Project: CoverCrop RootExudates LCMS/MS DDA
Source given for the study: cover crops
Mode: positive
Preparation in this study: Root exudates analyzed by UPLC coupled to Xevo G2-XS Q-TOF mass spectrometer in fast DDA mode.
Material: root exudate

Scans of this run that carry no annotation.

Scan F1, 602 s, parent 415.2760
92.060 50
129.027 43
140.143 61
144.989 41
151.084 54
151.093 46
151.113 41
164.093 100
195.144 50
210.081 48
211.117 45
296.165 64
297.068 57
297.280 43
316.286 46
321.205 48
328.141 41
330.252 48
366.314 43
375.200 61
375.257 50
375.301 46

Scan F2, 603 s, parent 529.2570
138.064 10
210.086 10
365.147 100
366.146 11
366.162 5
406.169 6
429.231 7

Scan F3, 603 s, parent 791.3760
117.099 8
175.134 7
227.201 25
228.212 10
317.215 4
360.281 4
443.207 100
443.241 8
444.217 14
665.088 9
775.534 6
791.374 29

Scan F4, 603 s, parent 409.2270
100.039 34
109.106 32
169.096 31
171.071 34
199.118 39
209.100 52
210.073 35
221.160 61
229.171 83
239.156 41
247.123 30
254.295 48
261.154 42
268.178 34
270.078 35
272.086 35
305.231 100
329.204 59
345.258 38
347.293 30
365.221 31
366.247 39

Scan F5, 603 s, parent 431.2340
167.069 44
168.034 66
181.046 44
200.102 61
246.188 47
248.050 36
252.109 37
255.977 40
281.072 44
283.123 34
283.295 54
292.314 36
319.707 100
328.202 43
349.187 56
349.255 39
371.160 75
371.172 58
390.214 57
391.222 61
397.219 40
414.320 36

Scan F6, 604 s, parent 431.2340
105.077 48
119.083 27
126.042 36
133.058 28
138.010 27
170.059 33
187.111 36
218.084 33
221.156 28
228.209 67
256.149 37
287.205 33
299.039 37
317.165 32
345.202 100
349.158 29
349.177 36
350.100 28
391.155 31
391.231 49
410.880 35
431.230 48

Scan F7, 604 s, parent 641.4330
156.141 7
227.203 100
228.202 15
371.178 8
376.225 6
428.685 7
463.134 7
513.116 4
525.329 4
569.279 6
577.166 5
595.313 4
606.093 7
613.817 7
624.476 4
636.301 15

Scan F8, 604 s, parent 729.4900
133.087 6
227.202 100
228.204 12

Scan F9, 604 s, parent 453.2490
371.163 100
372.167 18

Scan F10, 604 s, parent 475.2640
125.132 28
141.089 28
174.097 37
181.118 30
259.138 29
259.242 34
295.829 28
312.209 47
322.379 55
325.275 29
352.181 100
359.226 26
378.152 37
392.204 67
393.190 44
393.205 69
406.263 37
435.252 51
435.287 29
440.281 61
446.292 57
463.264 31

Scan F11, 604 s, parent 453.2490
371.163 100
372.166 15

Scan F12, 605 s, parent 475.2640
115.971 77
118.090 30
171.124 66
221.104 34
233.102 32
271.141 30
272.148 77
294.317 42
314.255 41
337.199 59
345.157 45
346.278 36
348.161 51
348.224 28
363.167 100
367.164 34
367.222 34
392.192 34
411.211 34
416.197 66
426.767 38
440.368 55

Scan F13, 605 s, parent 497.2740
170.118 2
180.131 2
223.106 3
228.198 3
246.191 2
257.150 4
314.127 2
326.187 2
329.128 4
333.126 3
338.248 3
371.165 10
372.172 7
374.205 4
377.197 9
377.223 5
378.218 2
384.851 3
388.288 2
437.200 3
456.247 3
497.272 100

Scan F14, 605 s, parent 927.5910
500.945 1
525.287 1
589.398 1
640.379 1
643.625 1
662.327 1
666.374 1
704.971 1
713.345 1
722.054 1
744.811 1
756.341 1
766.303 1
774.390 2
785.399 1
810.242 1
818.129 3
887.214 1
898.492 1
905.911 3
906.043 2
927.591 100

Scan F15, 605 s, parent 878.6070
89.058 6
89.068 6
133.083 13
133.090 16
157.092 5
177.123 21
220.132 6
227.204 100
228.204 14
275.180 7
443.198 23
487.195 6
495.249 11
498.307 8
521.245 14
693.585 6
709.341 5
743.900 8
816.585 6
861.585 15
862.589 9
878.606 59

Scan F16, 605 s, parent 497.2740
97.107 8
101.118 7
133.090 13
176.088 14
208.999 9
237.074 8
257.156 24
257.169 10
329.162 7
333.140 16
344.272 8
345.191 7
371.167 42
377.217 12
407.673 7
417.276 15
425.759 11
429.214 7
444.165 7
452.282 7
457.253 8
497.270 100

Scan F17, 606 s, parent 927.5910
373.169 1
447.778 2
500.943 1
536.817 1
554.269 1
604.014 1
604.250 1
613.091 1
629.263 2
804.292 3
812.100 1
821.895 1
826.437 1
841.953 1
846.221 2
851.444 3
857.395 2
889.325 3
907.406 3
910.376 1
917.978 1
927.590 100

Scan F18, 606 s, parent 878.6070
87.044 7
97.069 6
133.082 18
175.100 7
227.200 33
227.212 25
263.145 7
271.229 13
555.582 6
567.051 7
602.361 9
661.410 6
701.865 7
710.948 8
772.391 7
779.896 7
838.282 7
839.097 6
839.168 13
842.861 7
861.573 16
878.606 100

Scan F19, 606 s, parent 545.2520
117.099 29
132.025 8
189.095 8
285.156 12
289.176 11
331.195 12
345.175 10
357.249 9
359.140 10
363.220 17
371.161 14
372.170 11
383.293 11
391.205 10
391.223 16
405.231 17
423.117 8
425.328 100
426.328 11
441.336 10
464.208 12
499.069 14

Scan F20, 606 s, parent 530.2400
247.176 17
289.148 8
310.241 13
312.167 8
328.207 8
335.228 8
354.152 11
359.209 29
365.156 26
366.147 100
367.150 12
367.165 23
374.286 16
394.246 10
407.185 12
430.192 8
483.291 15
489.272 8
512.273 12
512.460 22
513.444 12
513.473 20

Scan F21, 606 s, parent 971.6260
179.118 29
541.335 84
545.292 35
569.278 32
619.299 24
647.446 27
654.336 34
687.017 33
732.015 38
797.477 37
833.445 48
841.184 28
842.457 100
843.200 46
848.848 46
849.959 25
883.492 30
900.399 42
900.986 34
917.259 30
922.558 32
964.129 46

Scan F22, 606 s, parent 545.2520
98.927 4
142.943 5
198.095 5
303.158 10
303.199 7
358.249 4
360.219 5
363.213 8
367.308 6
391.211 6
396.125 4
423.120 8
423.250 4
425.326 100
426.331 26
499.275 7
505.244 6
508.368 6
537.164 7

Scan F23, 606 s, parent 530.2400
117.056 7
193.013 8
199.110 8
231.137 7
240.267 8
256.121 7
274.145 8
327.247 8
353.187 12
365.152 100
366.140 47
366.154 43
366.169 16
367.157 14
371.151 7
372.176 7
391.228 8
407.164 10
412.346 7
431.268 9
512.439 16
513.298 15

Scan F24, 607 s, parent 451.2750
145.106 5
224.946 9
371.166 100
390.384 6
406.379 7
408.214 6
408.236 11

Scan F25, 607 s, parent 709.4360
90.993 31
133.077 30
149.021 29
207.070 54
218.163 34
365.153 64
371.162 36
373.161 44
419.219 47
442.191 29
447.255 30
489.239 31
496.124 29
526.816 30
537.408 29
592.384 29
646.758 34
668.398 40
669.407 100
669.441 31
672.435 49
700.000 47

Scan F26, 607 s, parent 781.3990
222.095 9
341.156 6
403.226 10
429.121 7
455.261 6
505.313 5
513.492 7
559.277 7
607.372 8
617.870 16
618.361 7
683.842 6
700.331 6
700.351 6
702.610 6
717.298 6
723.159 7
741.302 7
743.443 6
747.596 6
762.376 9
781.397 100

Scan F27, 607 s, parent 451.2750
109.100 4
135.069 5
224.943 4
250.135 4
268.178 5
286.149 5
300.207 5
309.115 5
317.162 5
323.194 9
325.172 4
331.160 4
338.180 7
341.243 5
343.229 4
347.708 6
368.830 5
371.161 100
371.180 32
394.248 4
408.206 9
408.218 9

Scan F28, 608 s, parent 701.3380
180.143 28
210.088 100
219.128 13
314.146 14
350.738 20
351.171 17
371.181 21
377.185 15
385.262 23
389.198 19
398.211 17
406.815 17
413.193 14
431.160 15
439.161 27
508.457 15
572.281 15
601.308 14
608.639 15
658.416 52
660.361 20
699.459 19

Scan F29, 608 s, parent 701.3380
89.057 24
191.136 24
210.085 35
210.115 24
221.148 29
298.250 19
349.010 31
350.239 25
371.174 22
388.135 21
410.859 23
448.885 23
459.976 24
550.770 24
558.978 100
561.364 29
578.009 20
609.027 19
610.991 20
615.293 42
661.299 26
677.363 23

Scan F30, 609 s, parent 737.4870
227.154 36
239.097 35
363.224 38
365.136 36
371.165 100
372.172 39
381.152 38
421.174 36
477.199 35
500.273 35
501.703 50
531.291 74
602.195 45
618.977 35
624.900 100
626.423 45
653.294 55
676.496 36
684.451 39
691.377 35
719.200 50
720.818 44

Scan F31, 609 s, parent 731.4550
133.093 6
142.030 4
175.139 6
184.071 4
289.104 4
305.220 4
316.090 11
383.175 4
390.269 7
479.111 4
499.394 5
561.044 8
590.548 6
608.158 4
632.385 5
636.395 21
650.380 5
651.251 6
662.337 5
688.805 5
716.018 5
731.462 100

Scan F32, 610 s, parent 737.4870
223.201 31
245.165 83
280.091 30
345.171 46
405.299 30
447.245 45
467.203 49
486.136 48
503.294 45
509.448 38
521.259 73
522.079 39
541.658 56
554.771 31
565.466 79
565.484 62
575.095 48
668.346 30
692.220 38
698.317 100
719.324 68
720.310 30

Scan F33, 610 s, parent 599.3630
114.072 81
117.097 30
118.085 54
133.085 57
158.963 52
163.080 43
187.129 36
218.091 61
257.243 30
285.171 42
290.292 65
304.915 35
320.146 32
322.225 41
371.165 68
415.248 30
425.168 35
536.251 36
552.344 36
555.353 30
556.332 100
582.377 36

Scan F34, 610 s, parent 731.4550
111.115 6
121.065 6
140.064 7
171.118 7
277.200 6
344.177 9
408.090 7
424.755 9
456.099 7
493.976 5
529.298 8
547.708 6
569.811 5
586.916 6
588.265 20
622.871 7
650.945 7
656.228 6
663.347 6
673.302 5
678.482 7
731.460 100

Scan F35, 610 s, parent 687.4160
103.080 100
118.085 33
133.092 40
137.099 33
202.111 33
277.107 35
301.275 33
367.163 38
371.155 65
371.177 68
393.213 33
409.301 37
423.265 47
433.232 35
484.187 40
503.333 53
505.807 37
584.244 37
617.193 35
670.488 73
680.181 43
682.383 63

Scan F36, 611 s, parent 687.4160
134.088 26
135.114 100
319.224 25
337.229 25
342.018 54
368.663 37
371.163 61
377.215 27
393.155 80
406.206 26
407.168 33
408.962 26
437.168 46
453.248 30
465.066 31
503.312 48
504.438 31
522.253 28
564.674 31
599.168 32
629.420 36
671.390 30

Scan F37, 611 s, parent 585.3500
95.087 12
229.154 15
249.149 12
260.204 12
350.151 12
369.112 14
375.200 13
391.816 13
398.214 15
405.348 100
464.167 12
466.278 23
467.224 49
503.223 21
504.100 12
510.301 24
512.897 12
527.252 14
527.265 21
529.262 14
545.288 12
546.159 23

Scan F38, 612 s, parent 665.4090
112.116 59
175.140 46
184.072 52
185.087 48
189.160 59
220.039 54
222.868 70
252.968 50
399.207 54
463.174 48
468.198 59
470.390 65
490.323 54
499.027 57
524.486 74
539.203 74
543.326 48
566.946 100
578.302 80
592.195 63
604.416 52
625.351 65

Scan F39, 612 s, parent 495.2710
113.123 100
165.092 47
185.108 51
228.140 49
257.151 51
277.141 39
290.992 69
295.142 82
300.946 88
319.215 39
333.194 39
368.153 63
409.234 43
409.262 41
429.140 47
448.282 63
452.319 65
454.238 49
454.281 51
467.215 49
475.289 41
475.535 51

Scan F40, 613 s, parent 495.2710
97.108 31
134.100 24
167.077 28
187.108 22
223.082 20
229.139 20
247.172 20
252.137 20
258.143 19
289.136 19
295.180 41
296.180 22
336.209 20
369.165 22
371.152 38
391.255 24
417.251 27
432.322 20
449.329 23
450.299 23
460.303 24
477.263 100

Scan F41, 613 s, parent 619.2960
131.067 54
131.106 48
299.130 61
307.159 46
311.083 54
315.211 43
316.193 46
321.241 46
398.147 65
416.840 100
424.284 54
467.188 61
473.074 57
489.091 46
504.191 50
528.676 46
539.256 48
539.425 57
561.332 100
569.229 57
573.257 63
578.300 48

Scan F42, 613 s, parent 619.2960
101.101 76
147.104 72
157.119 42
178.158 100
230.092 42
238.934 64
250.956 48
288.709 58
387.148 48
406.160 60
432.260 54
439.006 70
439.733 56
492.252 72
535.350 52
537.123 50
540.658 44
560.892 48
565.252 66
572.370 90
578.104 56
590.820 50

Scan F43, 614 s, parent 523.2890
104.104 53
112.116 94
205.115 44
224.203 34
227.122 37
262.151 43
298.985 100
340.197 66
360.967 36
366.344 47
367.159 40
371.172 73
385.313 34
396.193 37
401.227 39
430.317 36
445.339 70
452.798 36
461.330 40
461.384 36
467.231 100
477.188 40

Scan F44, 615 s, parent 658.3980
101.099 44
119.063 60
135.093 52
160.074 100
210.117 50
247.311 96
275.842 50
373.163 54
449.156 69
456.291 50
457.361 46
485.778 50
514.251 71
515.216 44
550.276 48
560.440 71
567.425 46
575.065 69
601.802 52
613.434 63
625.684 63
632.741 92

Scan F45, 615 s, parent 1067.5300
371.172 8
407.120 4
468.221 4
551.264 4
571.015 4
707.409 4
719.337 29
721.363 12
728.984 5
745.872 5
876.481 5
904.923 7
963.687 17
1024.307 5
1032.552 4
1043.985 4
1049.977 8
1057.210 4
1058.938 4
1059.093 5
1059.297 9
1067.529 100

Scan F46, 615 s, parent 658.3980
157.127 74
203.071 64
204.149 36
208.176 58
238.152 32
272.140 52
273.227 39
277.197 35
302.179 62
311.161 42
350.185 49
371.158 33
381.168 35
430.245 39
439.149 35
443.188 33
485.304 100
532.061 35
549.277 70
555.264 58
642.331 46
642.535 75

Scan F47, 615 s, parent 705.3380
89.064 40
91.076 13
117.048 13
131.079 24
133.083 45
221.119 16
256.144 20
291.231 16
327.203 16
358.924 15
419.168 16
431.696 16
450.295 17
452.156 16
498.600 77
530.282 18
552.477 20
564.512 100
600.414 18
665.377 23
665.403 25
687.357 15

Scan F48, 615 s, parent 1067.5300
487.224 16
719.338 26
767.382 10
825.525 9
839.852 7
858.106 11
897.194 8
904.883 8
908.463 8
922.000 7
939.389 7
948.215 9
972.255 9
983.269 14
1018.012 11
1044.856 8
1049.016 7
1050.068 11
1059.587 12
1062.995 17
1067.539 100

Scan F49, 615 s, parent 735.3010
202.138 6
233.197 6
235.127 7
237.119 11
242.167 6
259.215 9
309.087 7
335.265 6
371.158 11
372.197 9
387.138 30
387.149 9
388.143 12
393.270 7
463.190 6
566.492 6
637.364 6
656.343 7
693.361 11
694.402 6
702.432 6
735.305 100

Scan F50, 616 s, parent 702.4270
110.033 37
127.982 75
211.094 38
211.103 43
371.156 62
371.175 34
432.881 34
439.206 42
473.338 34
508.148 77
514.747 35
557.296 40
594.494 34
604.296 34
604.438 72
633.446 42
635.153 42
654.403 38
662.361 100
669.295 35
687.371 48
693.877 61

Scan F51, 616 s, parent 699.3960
131.107 31
145.118 35
263.126 30
293.194 66
315.186 39
331.209 31
344.140 30
371.159 67
452.290 35
464.132 31
480.238 36
494.967 100
516.922 34
523.277 31
525.841 45
526.799 36
554.162 30
569.306 48
618.558 35
656.859 44
681.529 43
690.852 47

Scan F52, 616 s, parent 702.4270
140.066 42
210.087 54
279.050 61
302.154 46
320.239 30
361.195 51
371.162 51
403.090 33
432.271 38
529.332 100
544.290 32
562.338 32
576.008 34
587.797 32
599.271 33
606.659 32
626.426 34
636.380 30
654.415 52
661.379 48
662.203 34
663.412 48

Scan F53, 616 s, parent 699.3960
104.043 47
203.164 37
225.110 39
263.136 37
315.098 71
337.154 40
341.200 74
371.158 61
378.194 42
387.139 81
408.181 47
445.205 42
456.174 50
494.247 69
521.237 44
526.340 40
532.244 39
627.370 45
643.366 40
659.006 100
664.378 42
681.020 71

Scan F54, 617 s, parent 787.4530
133.094 4
313.258 2
315.141 4
406.858 3
560.902 3
614.403 6
616.260 2
619.299 3
621.072 3
666.032 3
678.385 5
680.353 4
705.038 3
710.357 3
727.368 2
727.466 2
743.419 3
756.762 3
770.510 5
771.551 3
778.130 3
787.458 100

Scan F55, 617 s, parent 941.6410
133.083 3
239.157 3
369.219 2
487.242 3
505.601 3
611.280 3
633.680 12
769.893 3
788.427 6
795.803 5
825.505 4
827.431 2
861.233 2
861.868 3
894.526 3
901.212 3
905.452 5
924.391 4
941.639 100

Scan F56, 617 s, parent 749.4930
89.061 42
133.087 87
165.099 43
177.111 51
235.131 74
289.267 49
334.251 35
381.216 39
489.057 33
526.291 36
562.158 36
573.745 37
587.793 39
630.307 36
649.406 57
672.482 33
692.361 100
705.476 35
709.445 69
729.634 49
735.038 43
749.492 54

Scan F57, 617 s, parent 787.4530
274.159 4
322.077 3
416.477 2
439.297 3
485.244 2
499.933 3
519.227 4
523.247 2
550.218 2
614.384 2
640.237 3
645.425 3
650.723 2
698.324 5
703.194 3
706.007 3
712.403 3
720.335 2
721.367 3
766.948 2
767.840 3
787.460 100

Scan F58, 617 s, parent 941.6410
100.050 4
243.122 2
291.232 2
487.235 4
499.246 5
617.310 5
638.935 2
643.446 2
674.326 3
676.521 6
685.417 3
744.693 2
751.186 2
772.135 5
778.728 3
855.195 2
895.464 3
895.937 3
902.174 2
910.826 2
925.627 4
941.637 100

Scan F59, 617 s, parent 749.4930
87.044 34
89.058 41
127.154 21
135.097 22
175.101 17
177.115 51
219.121 31
247.206 24
291.228 46
292.231 19
401.220 17
465.110 27
469.273 19
577.402 23
578.461 22
587.292 37
634.690 27
646.341 27
664.245 19
683.447 43
706.883 19
749.504 100

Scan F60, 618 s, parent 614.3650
125.086 70
151.082 46
210.054 51
219.100 42
245.974 36
280.168 35
299.175 48
322.235 33
327.223 33
337.244 36
437.207 46
441.246 32
441.775 100
457.281 35
478.148 56
504.896 32
513.584 41
533.140 48
558.214 49
559.850 75
575.163 39
577.374 36
